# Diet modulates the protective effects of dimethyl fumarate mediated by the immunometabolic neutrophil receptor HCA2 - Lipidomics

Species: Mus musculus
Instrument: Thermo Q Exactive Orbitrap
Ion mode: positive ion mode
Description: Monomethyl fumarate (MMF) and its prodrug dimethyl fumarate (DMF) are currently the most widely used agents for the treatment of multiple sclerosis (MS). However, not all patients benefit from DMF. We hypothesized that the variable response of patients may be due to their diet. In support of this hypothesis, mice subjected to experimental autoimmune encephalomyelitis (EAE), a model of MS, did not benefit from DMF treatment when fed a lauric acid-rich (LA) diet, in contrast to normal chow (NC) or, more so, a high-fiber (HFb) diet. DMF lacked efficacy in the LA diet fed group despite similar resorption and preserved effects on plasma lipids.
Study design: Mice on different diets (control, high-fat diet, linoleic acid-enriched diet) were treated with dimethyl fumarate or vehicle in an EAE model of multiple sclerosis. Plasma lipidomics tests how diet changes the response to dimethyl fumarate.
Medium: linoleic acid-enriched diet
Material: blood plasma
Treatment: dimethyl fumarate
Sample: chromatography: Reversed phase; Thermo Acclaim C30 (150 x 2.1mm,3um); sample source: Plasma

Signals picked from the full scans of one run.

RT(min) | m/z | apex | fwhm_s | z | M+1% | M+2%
6.80 | 854.494 | 2.1e5 | 7 | - | - | -
6.82 | 900.551 | 1.0e6 | 15 | 1 | 52 | 16
6.82 | 832.511 | 8.0e5 | 13 | - | - | -
6.82 | 744.515 | 3.5e5 | 19 | - | - | -
6.86 | 802.593 | 1.9e6 | 17 | 1 | 44 | -
6.86 | 817.642 | 4.2e5 | 13 | 1 | 70 | -
6.86 | 1064.508 | 3.5e5 | 9 | - | - | -
6.86 | 806.885 | 3.2e5 | 15 | - | - | -
6.86 | 1037.462 | 2.7e5 | 9 | - | - | -
6.86 | 732.524 | 2.0e5 | 11 | - | - | -
6.86 | 979.673 | 2.0e5 | 9 | - | - | -
6.86 | 872.574 | 1.9e5 | 11 | - | - | -
6.90 | 728.521 | 7.3e6 | 21 | 1 | 45 | 11
6.90 | 765.511 | 5.8e6 | 11 | 1 | 47 | -
6.90 | 1475.052 | 4.4e6 | 11 | 1 | 82 | 51
6.90 | 638.450 | 3.5e6 | 14 | 1 | 39 | 8
6.90 | 713.497 | 3.2e6 | 11 | 1 | 37 | 15
6.90 | 657.531 | 2.5e6 | 14 | 1 | 35 | -
6.90 | 750.503 | 1.6e6 | 17 | 1 | 42 | -
6.90 | 868.505 | 1.3e6 | 14 | 1 | 62 | -
6.90 | 782.500 | 7.6e5 | 14 | 1 | 54 | -
6.90 | 901.485 | 7.3e5 | 13 | 1 | 50 | -
6.90 | 755.486 | 7.1e5 | 11 | 1 | 49 | -
6.90 | 698.025 | 6.9e5 | 11 | - | - | -
6.90 | 1042.528 | 5.4e5 | 14 | - | - | -
6.90 | 969.472 | 4.5e5 | 13 | - | - | -
6.90 | 844.545 | 4.3e5 | 14 | 1 | 63 | -
6.90 | 1020.543 | 3.8e5 | 11 | - | - | -
6.90 | 852.609 | 3.0e5 | 11 | - | - | -
6.90 | 818.491 | 2.6e5 | 16 | - | - | -
6.90 | 759.492 | 2.1e5 | 11 | - | - | -
6.90 | 807.218 | 2.0e5 | 22 | - | - | -
6.95 | 822.561 | 2.8e6 | 20 | 1 | 45 | -
6.95 | 675.494 | 1.2e6 | 12 | - | - | -
6.95 | 1486.063 | 1.1e6 | 9 | - | - | -
6.95 | 848.576 | 1.0e6 | 27 | - | - | -
6.95 | 1535.874 | 9.2e5 | 12 | - | - | -
6.95 | 512.466 | 7.9e5 | 14 | 1 | 47 | -
6.95 | 816.491 | 7.0e5 | 11 | - | - | -
6.95 | 808.585 | 5.5e5 | 11 | 1 | 71 | -
6.95 | 828.604 | 4.6e5 | 27 | 1 | 49 | -
6.95 | 792.210 | 4.1e5 | 11 | 3 | 78 | -
6.95 | 816.550 | 3.4e5 | 24 | - | - | -
6.95 | 774.505 | 2.0e5 | 13 | - | - | -
7.01 | 783.590 | 5.9e6 | 12 | 1 | 55 | 17
7.01 | 772.547 | 5.3e6 | 17 | 1 | 42 | -
7.01 | 748.546 | 4.4e6 | 15 | 1 | 50 | 16
7.01 | 1375.017 | 2.8e6 | 12 | 1 | 100 | -
7.01 | 788.546 | 2.3e6 | 12 | 1 | 51 | -
7.01 | 480.276 | 2.1e6 | 15 | - | - | -
7.01 | 1353.037 | 1.9e6 | 12 | 1 | 79 | -
7.01 | 804.610 | 1.5e6 | 15 | - | - | -
7.01 | 766.564 | 1.5e6 | 9 | - | - | -
7.01 | 794.528 | 1.4e6 | 17 | 1 | 48 | -
7.01 | 498.287 | 1.4e6 | 9 | - | - | -
7.01 | 770.528 | 1.3e6 | 18 | 1 | 57 | -
7.01 | 820.544 | 1.0e6 | 29 | - | - | -
7.01 | 1518.847 | 8.5e5 | 12 | - | - | -
7.01 | 926.487 | 8.1e5 | 18 | - | - | -
7.01 | 1457.035 | 5.9e5 | 15 | - | - | -
7.01 | 785.463 | 3.7e5 | 15 | - | - | -
7.01 | 777.867 | 3.1e5 | 14 | - | - | -
7.05 | 1394.773 | 1.3e7 | 11 | 1 | 73 | 32
7.05 | 608.463 | 5.3e6 | 12 | 1 | 38 | -
7.05 | 798.562 | 4.1e6 | 26 | - | - | -
7.05 | 768.474 | 2.6e6 | 21 | 1 | 43 | -
7.05 | 1356.002 | 2.0e6 | 12 | 1 | 68 | 27
7.05 | 716.459 | 1.6e6 | 15 | 1 | 35 | -
7.05 | 1377.982 | 1.6e6 | 12 | 1 | 72 | -
7.05 | 1416.751 | 1.2e6 | 11 | 1 | 85 | -
7.05 | 641.414 | 1.1e6 | 15 | 1 | 39 | -
7.05 | 1554.043 | 7.3e5 | 12 | 1 | 104 | -
7.05 | 679.568 | 6.2e5 | 12 | - | - | -
7.05 | 1501.064 | 5.7e5 | 21 | 1 | 125 | -
7.05 | 892.522 | 5.2e5 | 11 | 1 | 58 | -
7.05 | 945.540 | 4.1e5 | 11 | - | - | -
7.05 | 846.559 | 3.6e5 | 51 | 1 | 73 | -
7.05 | 787.601 | 3.2e5 | 17 | - | - | -
7.11 | 876.548 | 1.2e7 | 15 | 1 | 57 | -
7.11 | 705.551 | 5.6e6 | 11 | 1 | 44 | -
7.11 | 1504.029 | 1.4e6 | 11 | - | - | -
7.11 | 1354.779 | 1.2e6 | 11 | - | - | -
7.11 | 727.533 | 1.1e6 | 11 | - | - | -
7.11 | 1577.097 | 8.9e5 | 15 | - | - | -
7.11 | 842.506 | 8.0e5 | 26 | 1 | 44 | -
7.11 | 719.871 | 5.4e5 | 15 | - | - | -
7.11 | 1357.797 | 5.0e5 | 12 | - | - | -
7.11 | 748.182 | 4.2e5 | 21 | - | - | -
7.11 | 762.858 | 4.0e5 | 29 | - | - | -
7.15 | 1401.036 | 2.8e6 | 12 | 1 | 78 | 31
7.15 | 1427.050 | 2.7e6 | 9 | 1 | 88 | 44
7.15 | 791.526 | 2.5e6 | 15 | - | - | -
7.15 | 874.554 | 1.7e6 | 15 | 1 | 49 | -
7.15 | 1382.016 | 1.7e6 | 12 | - | - | -
7.15 | 1403.999 | 1.7e6 | 12 | 1 | 75 | -
7.15 | 776.573 | 1.6e6 | 33 | - | - | -
7.15 | 1379.058 | 1.5e6 | 12 | 1 | 95 | -
7.15 | 1527.084 | 1.4e6 | 12 | 1 | 95 | 58
7.15 | 739.512 | 1.3e6 | 15 | 1 | 54 | -
7.15 | 1406.076 | 1.2e6 | 9 | - | - | -
7.15 | 664.466 | 1.2e6 | 15 | - | - | -
7.15 | 683.546 | 1.0e6 | 12 | 1 | 54 | -
7.15 | 667.429 | 8.3e5 | 14 | - | - | -
7.15 | 952.502 | 7.2e5 | 17 | 1 | 47 | -
7.15 | 741.549 | 6.3e5 | 12 | - | - | -
7.15 | 496.340 | 3.2e5 | 49 | - | - | -
7.15 | 743.568 | 2.4e5 | 21 | - | - | -
7.15 | 748.516 | 2.1e5 | 21 | - | - | -
7.20 | 794.490 | 2.9e6 | 17 | 1 | 43 | -
7.20 | 634.479 | 1.7e6 | 14 | 1 | 41 | -
7.20 | 719.566 | 1.2e6 | 15 | 1 | 41 | -
7.20 | 742.476 | 1.2e6 | 14 | 1 | 46 | -
7.20 | 1430.012 | 1.1e6 | 12 | 1 | 90 | 96
7.20 | 1408.028 | 9.5e5 | 12 | 1 | 85 | -
7.20 | 623.501 | 6.9e5 | 17 | - | - | -
7.20 | 859.516 | 5.4e5 | 14 | - | - | -
7.20 | 808.511 | 4.3e5 | 24 | - | - | -
7.20 | 767.538 | 3.5e5 | 15 | - | - | -
7.25 | 800.576 | 3.5e6 | 43 | 1 | 45 | -
7.25 | 1480.028 | 2.2e6 | 12 | 1 | 82 | -
7.25 | 1530.043 | 2.0e6 | 17 | 1 | 122 | -
7.25 | 1478.073 | 1.7e6 | 12 | 1 | 46 | -
7.25 | 1458.044 | 1.6e6 | 20 | 1 | 103 | -
7.25 | 1169.713 | 1.4e6 | 14 | 1 | 67 | -
7.25 | 1153.716 | 1.2e6 | 9 | - | - | -
7.25 | 894.520 | 1.2e6 | 27 | 1 | 50 | -
7.25 | 1580.058 | 1.1e6 | 14 | 1 | 112 | -
7.25 | 1431.834 | 7.5e5 | 14 | - | - | -
7.25 | 813.535 | 5.2e5 | 14 | - | - | -
7.25 | 598.489 | 4.5e5 | 15 | - | - | -
7.25 | 716.521 | 3.9e5 | 41 | - | - | -
7.25 | 733.173 | 3.2e5 | 18 | 3 | 155 | -
7.30 | 844.504 | 4.3e6 | 11 | 1 | 48 | -
7.30 | 694.521 | 2.9e6 | 12 | - | - | -
7.30 | 654.528 | 1.9e6 | 8 | - | - | -
7.30 | 1105.694 | 1.8e6 | 11 | 1 | 57 | -
7.30 | 792.493 | 1.6e6 | 11 | - | - | -
7.30 | 1083.712 | 1.4e6 | 11 | - | - | -
7.30 | 1398.802 | 7.4e5 | 24 | 1 | 76 | -
7.30 | 861.493 | 7.1e5 | 15 | - | - | -
7.30 | 912.493 | 5.6e5 | 11 | - | - | -
7.34 | 762.504 | 2.3e6 | 12 | 1 | 52 | -
7.34 | 796.544 | 1.9e6 | 18 | 1 | 52 | -
7.34 | 1606.075 | 1.5e6 | 15 | 1 | 84 | -
7.34 | 829.677 | 1.5e6 | 21 | 1 | 68 | -
7.34 | 850.592 | 1.2e6 | 25 | - | - | -
7.34 | 621.486 | 9.2e5 | 19 | - | - | -
7.34 | 1420.786 | 5.5e5 | 14 | - | - | -
7.34 | 1553.093 | 5.3e5 | 11 | 1 | 82 | -
7.34 | 911.511 | 3.9e5 | 18 | - | - | -
7.34 | 801.644 | 3.2e5 | 18 | - | - | -
7.39 | 774.562 | 8.4e6 | 18 | 1 | 49 | -
7.39 | 630.445 | 5.3e6 | 16 | 1 | 32 | -
7.39 | 870.521 | 4.2e6 | 19 | 1 | 50 | -
7.39 | 727.573 | 3.6e6 | 21 | 1 | 49 | 13
7.39 | 920.536 | 3.5e6 | 12 | 1 | 48 | 18
7.39 | 1632.094 | 2.5e6 | 16 | 1 | 86 | -
7.39 | 1556.059 | 2.0e6 | 32 | 1 | 100 | -
7.39 | 868.522 | 1.8e6 | 12 | 1 | 39 | -
7.39 | 1506.042 | 1.7e6 | 18 | 1 | 98 | -
7.39 | 838.592 | 1.4e6 | 12 | 1 | 74 | -
7.39 | 590.479 | 1.3e6 | 13 | - | - | -
7.39 | 1660.126 | 9.9e5 | 23 | - | - | -
7.39 | 887.510 | 6.2e5 | 29 | - | - | -
7.39 | 1503.079 | 6.0e5 | 29 | 1 | 91 | -
7.39 | 1179.799 | 6.0e5 | 12 | 2 | 99 | -
7.39 | 803.659 | 5.4e5 | 15 | - | - | -
7.39 | 938.509 | 4.3e5 | 13 | - | - | -
7.45 | 677.557 | 1.0e7 | 16 | 1 | 43 | 8
7.45 | 1532.061 | 7.1e6 | 16 | 1 | 100 | -
7.45 | 1582.076 | 6.4e6 | 13 | 1 | 97 | -
7.45 | 1561.099 | 6.2e6 | 20 | - | - | -
7.45 | 818.507 | 1.7e6 | 19 | 1 | 54 | -
7.45 | 784.563 | 1.3e6 | 26 | - | - | -
7.45 | 743.539 | 1.2e6 | 16 | - | - | -
7.45 | 1192.809 | 1.1e6 | 13 | - | - | -
7.45 | 777.583 | 1.1e6 | 30 | 1 | 48 | -
7.45 | 1359.974 | 9.8e5 | 13 | 1 | 102 | -
7.45 | 1434.046 | 8.9e5 | 13 | 1 | 122 | -
7.45 | 1600.053 | 8.3e5 | 27 | 1 | 116 | -
7.45 | 1457.030 | 7.0e5 | 12 | - | - | -
7.45 | 1558.578 | 6.6e5 | 23 | - | - | -
7.45 | 1154.290 | 5.8e5 | 12 | 2 | 102 | -
7.45 | 810.595 | 5.8e5 | 44 | - | - | -
7.45 | 1574.037 | 5.2e5 | 16 | - | - | -
7.45 | 1129.283 | 4.4e5 | 21 | 2 | 157 | -
7.50 | 1460.066 | 9.7e6 | 13 | 1 | 99 | 49
7.50 | 820.506 | 9.0e6 | 16 | 1 | 47 | 14
7.50 | 1482.046 | 8.8e6 | 13 | 1 | 95 | 59
7.50 | 798.562 | 8.1e6 | 17 | 1 | 46 | -
7.50 | 768.493 | 3.3e6 | 16 | 1 | 51 | 18
7.50 | 900.556 | 3.2e6 | 17 | - | - | -
7.50 | 699.539 | 2.4e6 | 16 | - | - | -
7.50 | 429.371 | 1.9e6 | 37 | 1 | 35 | -
7.50 | 1142.290 | 1.7e6 | 10 | 2 | 122 | -
7.50 | 837.493 | 1.5e6 | 16 | 1 | 41 | -
7.50 | 820.544 | 1.4e6 | 17 | 1 | 35 | -
7.50 | 573.486 | 1.3e6 | 16 | - | - | -
7.50 | 1167.299 | 1.2e6 | 13 | 2 | 168 | -
7.50 | 888.491 | 1.2e6 | 10 | - | - | -
